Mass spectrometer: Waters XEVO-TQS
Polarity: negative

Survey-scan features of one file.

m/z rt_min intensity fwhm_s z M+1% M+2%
232.241 2.04 2.1e6 53 - - -
60.420 2.04 2.0e6 47 - - -
160.134 2.04 2.0e6 16 - - -
313.948 2.04 1.7e6 33 - - -
137.144 2.04 1.6e6 18 - - -
160.262 2.04 1.3e6 20 - - -
159.558 2.04 1.2e6 10 - - -
235.058 2.07 4.1e6 16 - - -
235.122 2.07 3.2e6 65 - - -
232.305 2.07 2.9e6 33 - - -
207.971 2.07 2.8e6 49 - - -
207.138 2.07 2.5e6 18 - - -
212.646 2.07 2.4e6 24 - - -
297.363 2.07 2.3e6 43 - - -
233.329 2.07 2.3e6 88 - - -
311.579 2.07 2.1e6 24 - - -
218.793 2.07 2.1e6 35 - - -
207.651 2.07 2.0e6 22 - - -
159.750 2.07 1.9e6 96 - - -
236.787 2.07 1.8e6 47 - - -
207.779 2.07 1.8e6 14 - - -
161.671 2.07 1.8e6 33 - - -
313.435 2.07 1.7e6 18 - - -
208.099 2.07 1.6e6 16 - - -
206.754 2.07 1.5e6 10 - - -
232.625 2.11 4.7e6 33 - - -
205.794 2.11 3.9e6 45 - - -
232.497 2.11 3.7e6 31 - - -
146.814 2.11 3.4e6 16 - - -
203.680 2.11 3.2e6 59 - - -
146.622 2.11 2.7e6 37 - - -
155.139 2.11 2.4e6 39 - - -
231.024 2.11 2.3e6 67 - - -
206.818 2.11 2.2e6 14 - - -
207.074 2.11 2.2e6 18 - - -
207.395 2.11 2.0e6 20 - - -
314.012 2.11 1.9e6 41 - - -
313.499 2.11 1.8e6 31 - - -
132.981 2.14 3.6e6 39 - - -
147.198 2.14 3.1e6 35 - - -
206.178 2.14 3.0e6 80 - - -
173.391 2.14 2.9e6 37 - - -
282.892 2.14 2.3e6 18 - - -
314.076 2.14 2.2e6 69 - - -
234.290 2.14 2.1e6 57 - - -
236.915 2.14 2.1e6 12 - - -
212.774 2.14 2.1e6 29 - - -
237.107 2.14 1.7e6 22 - - -
169.420 2.14 1.7e6 14 - - -
154.755 2.14 1.6e6 53 - - -
313.820 2.14 1.5e6 20 - - -
297.491 2.14 1.5e6 90 - - -
235.314 2.14 1.5e6 20 - - -
215.015 2.14 1.2e6 10 - - -
172.558 2.18 3.6e6 43 - - -
311.194 2.18 3.5e6 39 - - -
325.089 2.18 3.3e6 12 - - -
313.884 2.18 3.1e6 14 - - -
168.588 2.18 2.9e6 18 - - -
218.921 2.18 2.6e6 16 - - -
297.043 2.18 2.6e6 53 - - -
206.690 2.18 2.2e6 24 - - -
168.460 2.18 2.1e6 14 - - -
294.930 2.18 2.1e6 35 - - -
161.927 2.18 2.0e6 37 - - -
206.498 2.18 1.9e6 10 - - -
212.710 2.18 1.8e6 47 - - -
154.947 2.18 1.8e6 33 - - -
116.587 2.18 1.8e6 35 - - -
255.101 2.18 1.7e6 22 - - -
294.674 2.18 1.4e6 29 - - -
134.967 2.21 5.0e6 10 - - -
232.561 2.21 4.3e6 35 - - -
134.838 2.21 3.2e6 90 - - -
233.201 2.21 3.2e6 73 - - -
234.354 2.21 2.8e6 35 - - -
236.723 2.21 2.3e6 45 - - -
324.641 2.21 2.3e6 67 - - -
311.258 2.21 2.3e6 20 - - -
161.863 2.21 2.2e6 47 - - -
161.799 2.21 2.0e6 55 - - -
215.079 2.21 1.9e6 18 - - -
236.403 2.21 1.8e6 22 - - -
205.474 2.24 3.7e6 10 - - -
169.228 2.24 3.4e6 61 - - -
133.173 2.24 3.1e6 22 - - -
294.738 2.24 2.6e6 14 - - -
159.942 2.24 2.5e6 82 - - -
230.448 2.24 2.2e6 47 - - -
231.152 2.24 2.1e6 71 - - -
230.704 2.24 2.1e6 61 - - -
159.622 2.24 2.0e6 55 - - -
236.851 2.24 1.9e6 71 - - -
297.684 2.24 1.9e6 29 - - -
230.512 2.24 1.9e6 63 - - -
338.920 2.24 1.6e6 20 - - -
114.601 2.24 1.5e6 20 - - -
135.095 2.28 3.3e6 31 - - -
203.552 2.28 3.1e6 77 - - -
282.956 2.28 2.4e6 55 - - -
230.768 2.28 2.2e6 65 - - -
207.843 2.28 2.1e6 24 - - -
255.229 2.28 2.1e6 65 - - -
208.163 2.28 1.9e6 20 - - -
154.883 2.28 1.9e6 49 - - -
133.301 2.28 1.8e6 20 - - -
123.759 2.28 1.6e6 16 - - -
96.989 2.28 1.5e6 31 - - -
230.896 2.31 3.0e6 31 - - -
136.696 2.31 2.0e6 27 - - -
339.432 2.31 1.2e6 16 - - -
234.610 2.34 3.4e6 29 - - -
204.065 2.34 3.1e6 55 - - -
283.404 2.34 3.0e6 22 - - -
230.384 2.34 2.6e6 57 - - -
313.628 2.34 2.2e6 80 - - -
219.241 2.34 2.2e6 29 - - -
136.952 2.34 2.1e6 27 - - -
135.351 2.34 2.0e6 27 - - -
254.973 2.34 1.9e6 22 - - -
233.137 2.38 3.7e6 69 - - -
283.468 2.38 1.8e6 49 - - -
206.050 2.41 6.6e6 14 - - -
233.073 2.41 4.6e6 33 - - -
205.602 2.41 4.1e6 75 - - -
204.001 2.41 4.0e6 12 - - -
205.666 2.41 3.5e6 63 - - -
168.908 2.41 2.9e6 57 - - -
134.518 2.41 2.8e6 77 - - -
207.715 2.41 2.8e6 67 - - -
297.171 2.41 2.6e6 24 - - -
213.222 2.41 2.2e6 24 - - -
168.524 2.41 2.1e6 41 - - -
236.915 2.41 2.0e6 18 - - -
297.555 2.41 1.8e6 29 - - -
234.226 2.41 1.7e6 24 - - -
224.172 2.41 1.5e6 18 - - -
339.176 2.41 1.3e6 29 - - -
205.858 2.45 4.9e6 20 - - -
173.326 2.45 3.8e6 24 - - -
132.597 2.45 3.0e6 22 - - -
134.390 2.45 2.8e6 18 - - -
234.866 2.45 2.8e6 80 - - -
134.454 2.45 2.7e6 53 - - -
206.242 2.45 2.6e6 67 - - -
132.661 2.45 2.6e6 53 - - -
204.257 2.45 2.4e6 51 - - -
213.158 2.45 2.4e6 20 - - -
136.504 2.45 2.4e6 102 - - -
231.088 2.45 2.0e6 12 - - -
296.915 2.45 1.9e6 16 - - -
313.243 2.45 1.7e6 14 - - -
133.045 2.48 3.3e6 24 - - -
203.488 2.48 2.8e6 61 - - -
283.532 2.48 2.8e6 57 - - -
203.873 2.48 2.6e6 59 - - -
132.405 2.48 2.6e6 57 - - -
136.632 2.48 2.2e6 22 - - -
223.468 2.48 1.3e6 16 - - -
60.484 2.51 3.3e6 35 - - -
297.235 2.51 2.1e6 59 - - -
311.450 2.51 1.9e6 20 - - -
136.568 2.51 1.9e6 33 - - -
136.888 2.51 1.6e6 31 - - -
339.048 2.51 1.5e6 10 - - -
136.760 2.51 1.5e6 29 - - -
311.643 2.51 1.3e6 22 - - -
203.745 2.55 4.7e6 55 - - -
208.099 2.55 2.7e6 10 - - -
159.558 2.55 2.2e6 29 - - -
223.916 2.55 2.2e6 33 - - -
296.851 2.55 2.0e6 53 - - -
282.892 2.55 1.6e6 14 - - -
95.260 2.58 4.6e6 33 - - -
292.689 2.58 1.7e6 33 - - -
161.671 2.58 1.3e6 14 - - -
134.646 2.62 3.3e6 12 - - -
219.241 2.62 2.8e6 47 - - -
255.293 2.62 2.6e6 27 - - -
219.369 2.62 2.5e6 65 - - -
338.728 2.62 2.2e6 18 - - -
172.430 2.62 2.0e6 24 - - -
254.781 2.62 2.0e6 22 - - -
294.546 2.62 1.7e6 14 - - -
136.375 2.65 6.4e6 49 - - -
206.114 2.65 4.0e6 39 - - -
311.066 2.65 2.9e6 33 - - -
283.212 2.65 2.6e6 55 - - -
207.587 2.65 2.2e6 31 - - -
154.691 2.65 2.0e6 57 - - -
218.793 2.65 1.9e6 20 - - -
214.887 2.65 1.6e6 24 - - -
339.112 2.65 1.4e6 20 - - -
194.907 2.65 1.4e6 16 - - -
173.070 2.68 4.8e6 96 - - -
172.750 2.68 4.6e6 55 - - -
219.177 2.68 2.9e6 57 - - -
203.424 2.68 2.6e6 27 - - -
310.682 2.68 2.2e6 37 - - -
325.601 2.68 1.7e6 14 - - -
334.822 2.68 1.7e6 37 - - -
137.016 2.68 1.5e6 31 - - -
255.485 2.68 1.4e6 14 - - -
335.014 2.68 1.4e6 20 - - -
283.148 2.72 2.6e6 159 - - -
160.006 2.72 2.4e6 86 - - -
154.563 2.72 2.1e6 47 - - -
218.857 2.72 2.1e6 90 - - -
314.268 2.72 2.0e6 29 - - -
296.787 2.72 1.7e6 41 - - -
338.984 2.72 1.6e6 18 - - -
154.627 2.75 2.3e6 12 - - -
292.881 2.75 2.1e6 22 - - -
136.696 2.75 1.9e6 14 - - -
155.267 2.75 1.7e6 18 - - -
219.434 2.75 1.5e6 8 - - -
297.107 2.79 2.2e6 59 - - -
313.884 2.79 2.1e6 16 - - -
294.610 2.79 1.7e6 20 - - -
208.227 2.79 1.5e6 16 - - -
212.646 2.79 1.4e6 35 - - -
206.818 2.79 1.3e6 22 - - -
60.676 2.82 7.3e6 31 - - -
283.468 2.82 2.5e6 29 - - -
95.388 2.82 2.2e6 57 - - -
207.843 2.82 2.0e6 16 - - -
283.660 2.82 1.9e6 45 - - -
219.305 2.82 1.8e6 47 - - -
207.395 2.82 1.6e6 33 - - -
213.094 2.82 1.5e6 20 - - -
169.100 2.85 2.7e6 69 - - -
325.730 2.85 2.4e6 20 - - -
218.985 2.85 1.9e6 37 - - -
203.360 2.85 1.8e6 92 - - -
155.203 2.85 1.7e6 45 - - -
293.201 2.85 1.7e6 10 - - -
339.304 2.85 1.3e6 18 - - -
310.746 2.89 2.7e6 20 - - -
147.326 2.89 2.2e6 71 - - -
297.299 2.89 2.1e6 98 - - -
207.459 2.89 1.9e6 35 - - -
207.523 2.89 1.7e6 35 - - -
338.856 2.89 1.6e6 33 - - -
205.281 2.89 1.4e6 14 - - -
134.710 2.92 4.5e6 8 - - -
311.130 2.92 2.8e6 41 - - -
134.646 2.92 2.2e6 14 - - -
134.390 2.92 1.8e6 20 - - -
94.428 2.92 1.7e6 20 - - -
194.779 2.92 1.6e6 20 - - -
206.306 2.92 1.5e6 24 - - -
293.073 2.92 1.5e6 12 - - -
214.823 2.92 1.4e6 14 - - -
207.971 2.92 1.4e6 16 - - -
292.625 2.92 1.2e6 16 - - -
95.324 2.96 3.3e6 33 - - -
325.601 2.96 2.7e6 14 - - -
155.075 2.96 2.4e6 92 - - -
292.689 2.96 2.2e6 8 - - -
132.533 2.96 2.2e6 80 - - -
136.824 2.96 1.5e6 20 - - -
147.070 2.99 3.2e6 27 - - -
136.760 2.99 2.3e6 35 - - -
325.345 2.99 2.2e6 20 - - -
297.171 2.99 2.1e6 43 - - -
254.973 2.99 2.0e6 16 - - -
135.287 2.99 1.7e6 37 - - -
134.902 3.02 3.2e6 29 - - -
154.755 3.02 2.5e6 45 - - -
218.793 3.02 2.5e6 31 - - -
313.756 3.02 2.3e6 73 - - -
234.994 3.02 2.2e6 27 - - -
218.857 3.02 1.4e6 14 - - -
134.582 3.06 3.8e6 94 - - -
254.909 3.06 1.9e6 18 - - -
292.817 3.06 1.7e6 12 - - -
312.731 3.06 1.7e6 16 - - -
313.948 3.06 1.5e6 20 - - -
146.494 3.09 4.0e6 12 - - -
135.351 3.09 2.0e6 106 - - -
296.531 3.09 1.8e6 16 - - -
313.435 3.09 1.5e6 27 - - -
213.158 3.09 1.3e6 18 - - -
310.618 3.09 1.3e6 31 - - -
136.568 3.09 1.2e6 10 - - -
137.144 3.09 1.1e6 24 - - -
173.198 3.13 6.9e6 39 - - -
94.876 3.13 5.9e6 175 - - -
314.332 3.13 2.4e6 14 - - -
161.799 3.13 2.2e6 22 - - -
97.053 3.13 2.1e6 31 - - -
123.951 3.13 1.9e6 31 - - -
335.142 3.13 1.8e6 24 - - -
219.434 3.13 1.7e6 24 - - -
169.356 3.13 1.7e6 29 - - -
232.433 3.13 1.5e6 14 - - -
240.950 3.13 1.3e6 14 - - -
96.989 3.13 1.3e6 14 - - -
94.684 3.16 5.7e6 27 - - -
233.201 3.16 2.7e6 12 - - -
124.015 3.16 1.7e6 20 - - -
134.326 3.16 1.6e6 16 - - -
311.579 3.16 1.4e6 29 - - -
255.421 3.16 1.2e6 29 - - -
173.134 3.19 5.3e6 169 - - -
282.956 3.19 1.9e6 51 - - -
339.496 3.19 1.5e6 16 - - -
116.843 3.19 1.2e6 14 - - -
94.556 3.23 3.7e6 63 - - -
154.883 3.23 2.8e6 35 - - -
314.076 3.23 1.9e6 18 - - -
296.915 3.23 1.7e6 35 - - -
136.696 3.23 1.3e6 20 - - -
233.329 3.26 2.0e6 47 - - -
314.140 3.26 1.6e6 55 - - -
325.025 3.30 4.6e6 24 - - -
297.619 3.30 2.6e6 31 - - -
293.009 3.30 2.4e6 33 - - -
282.892 3.30 1.7e6 29 - - -
234.930 3.30 1.6e6 20 - - -
293.201 3.30 1.2e6 22 - - -
310.810 3.33 3.0e6 20 - - -
234.610 3.33 2.2e6 20 - - -
283.276 3.33 2.1e6 41 - - -
235.827 3.33 2.0e6 27 - - -
159.558 3.33 1.7e6 35 - - -
339.368 3.33 1.4e6 18 - - -
207.779 3.33 1.3e6 35 - - -
204.129 3.36 3.5e6 20 - - -
311.450 3.36 1.9e6 37 - - -
254.717 3.36 1.8e6 16 - - -
292.625 3.36 1.8e6 20 - - -
154.627 3.36 1.6e6 24 - - -
293.073 3.36 1.5e6 27 - - -
155.267 3.36 1.4e6 31 - - -
234.738 3.40 1.9e6 22 - - -
203.424 3.40 1.9e6 18 - - -
136.632 3.40 1.5e6 37 - - -
205.345 3.40 1.4e6 10 - - -
207.138 3.40 1.3e6 20 - - -
133.237 3.40 1.3e6 20 - - -
172.430 3.43 2.7e6 14 - - -
296.851 3.43 2.5e6 14 - - -
294.866 3.43 2.0e6 24 - - -
203.745 3.43 2.0e6 8 - - -
208.163 3.43 1.9e6 22 - - -
190.617 3.43 1.3e6 14 - - -
172.686 3.47 5.3e6 20 - - -
283.596 3.47 2.5e6 33 - - -
219.113 3.47 2.3e6 116 - - -
292.881 3.47 2.0e6 8 - - -
297.107 3.47 1.9e6 8 - - -
314.204 3.47 1.8e6 55 - - -
254.845 3.47 1.5e6 37 - - -
296.787 3.50 2.4e6 27 - - -
134.902 3.50 1.7e6 20 - - -
212.966 3.50 1.4e6 20 - - -
294.418 3.50 1.2e6 18 - - -
194.715 3.50 1.2e6 16 - - -
95.196 3.53 5.0e6 151 - - -
133.109 3.53 2.1e6 16 - - -
255.165 3.53 2.1e6 24 - - -
297.555 3.53 2.1e6 39 - - -
213.094 3.53 2.0e6 14 - - -
233.201 3.53 2.0e6 12 - - -
195.228 3.53 1.8e6 16 - - -
123.695 3.53 1.8e6 22 - - -
338.728 3.53 1.4e6 16 - - -
97.182 3.53 1.3e6 22 - - -
326.562 3.53 1.2e6 27 - - -
311.386 3.57 3.1e6 84 - - -
233.265 3.57 2.7e6 35 - - -
232.561 3.57 1.6e6 20 - - -
335.014 3.60 2.1e6 20 - - -
213.030 3.60 1.9e6 37 - - -
203.488 3.60 1.7e6 35 - - -
194.843 3.60 1.4e6 18 - - -
313.820 3.64 2.6e6 20 - - -
339.176 3.64 2.1e6 10 - - -
334.758 3.64 2.0e6 18 - - -
213.222 3.64 1.5e6 24 - - -
314.844 3.64 1.2e6 22 - - -
204.257 3.67 2.0e6 24 - - -
155.203 3.67 1.7e6 47 - - -
297.427 3.67 1.4e6 29 - - -
173.006 3.70 6.5e6 73 - - -
283.084 3.70 4.2e6 10 - - -
283.468 3.70 3.1e6 8 - - -
313.692 3.70 2.8e6 41 - - -
146.558 3.70 2.7e6 33 - - -
313.884 3.70 2.4e6 24 - - -
154.563 3.70 2.1e6 51 - - -
155.139 3.70 2.1e6 84 - - -
292.945 3.70 2.0e6 67 - - -
313.499 3.70 2.0e6 65 - - -
234.994 3.70 1.9e6 24 - - -
132.661 3.70 1.9e6 35 - - -
219.434 3.70 1.5e6 20 - - -
325.665 3.70 1.5e6 18 - - -
293.393 3.70 1.5e6 22 - - -
